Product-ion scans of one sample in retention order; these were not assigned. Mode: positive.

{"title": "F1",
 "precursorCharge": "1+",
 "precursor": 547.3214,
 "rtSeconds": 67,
 "mz": [417.3003,459.2182,487.3064,489.3203,503.4275,511.3358,512.2994,528.5291,529.4054,530.3512],
 "h": [49,24,55,35,20,24,31,18,100,73]}

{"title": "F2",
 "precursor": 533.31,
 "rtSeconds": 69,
 "mz": [343.2082,403.1678,445.2943,473.3573,475.3192,498.2742,515.2299,516.2383,524.8448,525.5928],
 "h": [15,26,12,21,18,18,74,71,100,14]}

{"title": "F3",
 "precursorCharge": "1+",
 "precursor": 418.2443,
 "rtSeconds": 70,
 "mz": [275.1945,331.2472,359.2473,361.2512,373.3024,375.2400,383.2595,384.1769,401.2520,402.2012],
 "h": [19,12,33,15,12,15,21,24,100,68]}

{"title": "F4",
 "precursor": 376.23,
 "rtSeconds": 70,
 "mz": [97.0691,99.0707,111.1351,113.0507,115.0985,157.0184,299.2227,341.1524,358.1980,359.1739],
 "h": [9,34,6,10,6,53,7,43,21,100]}

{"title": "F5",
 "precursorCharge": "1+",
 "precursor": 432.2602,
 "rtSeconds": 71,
 "mz": [95.0855,97.0650,98.9839,99.0444,109.0641,111.0809,113.0597,115.0758,123.0816,415.2571],
 "h": [47,99,100,84,40,62,92,51,52,44]}

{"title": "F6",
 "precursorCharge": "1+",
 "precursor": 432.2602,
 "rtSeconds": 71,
 "mz": [303.1837,321.0466,345.2029,373.0883,375.2278,389.0132,397.4263,398.2952,415.2271,416.3269],
 "h": [6,6,9,14,7,7,8,12,61,100]}

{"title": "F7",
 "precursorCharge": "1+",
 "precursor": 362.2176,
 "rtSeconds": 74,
 "mz": [97.1028,99.0842,111.1247,112.9972,115.0748,123.0810,156.9944,326.9977,344.2604,345.1459],
 "h": [13,11,7,11,7,10,12,14,26,100]}

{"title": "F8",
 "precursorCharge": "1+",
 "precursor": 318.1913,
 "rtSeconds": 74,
 "mz": [97.0647,99.0440,101.0596,113.0598,115.0754,123.0808,141.0912,157.0861,169.0863,318.1909],
 "h": [40,100,16,11,33,7,7,39,7,11]}

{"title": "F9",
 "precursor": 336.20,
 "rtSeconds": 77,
 "mz": [99.0293,115.1402,222.0897,276.1724,278.1540,292.0762,300.3210,301.1951,318.2117,319.1752],
 "h": [16,16,11,9,13,11,18,8,100,73]}

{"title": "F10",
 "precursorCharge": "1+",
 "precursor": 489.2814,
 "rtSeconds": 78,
 "mz": [359.2709,401.2897,415.1851,429.1697,431.2738,443.1711,454.3119,471.3105,472.2471,480.8546],
 "h": [17,10,8,16,9,9,16,67,64,100]}

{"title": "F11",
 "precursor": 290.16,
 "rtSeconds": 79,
 "mz": [101.0596,127.0756,167.1070,169.0863,185.1175,227.1283,237.1123,255.1232,273.1338,290.1591],
 "h": [11,21,19,100,20,44,10,11,22,19]}

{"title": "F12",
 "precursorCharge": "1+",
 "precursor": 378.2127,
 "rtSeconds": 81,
 "mz": [97.0779,99.0377,111.1472,115.0355,141.0607,157.1169,248.1181,343.2148,360.1689,361.1667],
 "h": [55,75,21,55,27,73,43,30,90,100]}

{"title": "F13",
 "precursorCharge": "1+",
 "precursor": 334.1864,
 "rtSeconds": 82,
 "mz": [101.1371,109.1374,113.0182,115.1090,157.1184,169.0790,171.1640,299.1579,316.2194,317.2443],
 "h": [26,14,23,15,15,20,29,19,34,100]}

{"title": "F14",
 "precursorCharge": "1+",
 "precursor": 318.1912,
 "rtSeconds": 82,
 "mz": [97.1192,99.0416,101.1356,109.1355,115.1174,157.0589,169.1387,243.0584,282.9912,301.0639],
 "h": [11,17,5,6,7,35,9,7,11,100]}

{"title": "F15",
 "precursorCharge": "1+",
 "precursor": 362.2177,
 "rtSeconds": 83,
 "mz": [99.0746,101.1164,111.1418,113.0780,123.1161,157.1483,327.2068,344.3754,345.2034,362.2162],
 "h": [16,11,7,9,10,11,12,24,100,30]}

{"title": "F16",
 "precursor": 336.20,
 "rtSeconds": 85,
 "mz": [97.0646,101.0600,111.0811,123.0803,131.0707,204.1386,222.1469,301.6701,318.2049,318.2339],
 "h": [89,63,42,77,51,42,47,39,100,63]}

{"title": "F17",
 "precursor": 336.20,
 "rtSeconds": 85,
 "mz": [99.1285,123.0550,131.0553,137.0803,276.2504,290.2913,292.1714,301.2122,318.2266,319.1864],
 "h": [12,16,9,9,9,12,9,17,100,59]}

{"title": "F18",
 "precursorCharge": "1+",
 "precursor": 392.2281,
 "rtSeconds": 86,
 "mz": [97.0360,99.0310,111.0181,113.1394,115.0701,156.9916,329.1247,357.1693,374.2993,375.1751],
 "h": [13,26,9,19,12,23,10,33,47,100]}

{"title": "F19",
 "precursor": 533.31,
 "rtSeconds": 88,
 "mz": [343.2878,403.1670,445.3820,473.2096,475.3064,498.3409,515.2184,516.2527,524.7944,527.4685],
 "h": [14,28,19,25,16,21,83,46,100,14]}

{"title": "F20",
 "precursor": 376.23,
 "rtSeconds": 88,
 "mz": [97.0647,99.0440,101.0598,113.0598,115.0754,123.0805,141.0915,142.0991,157.0861,169.0859],
 "h": [44,100,15,24,32,20,20,25,44,12]}

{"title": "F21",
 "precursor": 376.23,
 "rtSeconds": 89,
 "mz": [97.0843,99.0288,111.1187,113.1175,157.0331,169.1925,299.1473,341.0921,358.3950,359.1695],
 "h": [12,37,5,10,52,8,8,44,20,100]}

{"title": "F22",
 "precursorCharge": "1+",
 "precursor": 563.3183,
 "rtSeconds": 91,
 "mz": [433.2621,463.2032,475.2527,503.2554,505.2918,519.3160,527.3607,528.3018,545.2491,546.2264],
 "h": [18,13,18,31,25,15,16,23,100,52]}

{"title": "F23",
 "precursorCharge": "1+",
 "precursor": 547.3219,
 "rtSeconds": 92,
 "mz": [417.2533,459.2276,487.1597,489.3379,511.2242,512.3016,528.6165,529.3645,530.2603,538.8383],
 "h": [48,27,30,15,14,33,23,100,62,19]}

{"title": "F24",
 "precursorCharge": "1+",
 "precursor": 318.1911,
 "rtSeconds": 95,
 "mz": [97.0646,99.0440,101.0597,113.0598,115.0755,123.0805,141.0912,157.0861,169.0862,318.1886],
 "h": [43,100,17,10,35,8,8,39,8,8]}

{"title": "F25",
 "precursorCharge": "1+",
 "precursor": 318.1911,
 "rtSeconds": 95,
 "mz": [99.0678,101.1026,109.0967,113.0622,141.0908,157.0688,169.1122,243.1388,283.0918,301.1014],
 "h": [17,6,7,6,4,27,7,7,11,100]}

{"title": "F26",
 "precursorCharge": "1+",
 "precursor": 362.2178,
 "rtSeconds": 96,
 "mz": [97.1043,99.1218,101.1299,113.0361,115.0739,123.0640,157.0924,327.1623,345.2131,362.2187],
 "h": [10,12,10,13,7,7,10,9,100,26]}

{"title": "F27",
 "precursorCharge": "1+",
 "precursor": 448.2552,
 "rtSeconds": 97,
 "mz": [97.1179,99.0680,115.0403,123.0526,157.1035,169.0686,318.2189,413.3440,430.4661,431.2329],
 "h": [14,14,18,13,14,33,32,30,29,100]}

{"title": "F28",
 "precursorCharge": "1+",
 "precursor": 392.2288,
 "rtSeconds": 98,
 "mz": [113.0475,141.0996,157.0822,171.0827,329.2268,332.3216,341.2263,357.0753,374.3801,375.1725],
 "h": [25,9,30,14,12,11,10,48,83,100]}

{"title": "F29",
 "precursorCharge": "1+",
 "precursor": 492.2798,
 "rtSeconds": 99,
 "mz": [111.0630,113.0871,123.0128,157.0771,362.2200,432.4052,457.2786,473.3864,474.4503,475.2839],
 "h": [18,19,32,27,46,41,61,16,87,100]}

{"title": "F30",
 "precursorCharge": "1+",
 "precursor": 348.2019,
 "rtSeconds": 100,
 "mz": [113.1300,127.1167,157.1797,169.1155,229.1934,271.1973,285.2312,313.2509,330.2891,331.1866],
 "h": [8,5,7,8,6,7,7,27,39,100]}

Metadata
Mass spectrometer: LTQ Velos ETD
Sample: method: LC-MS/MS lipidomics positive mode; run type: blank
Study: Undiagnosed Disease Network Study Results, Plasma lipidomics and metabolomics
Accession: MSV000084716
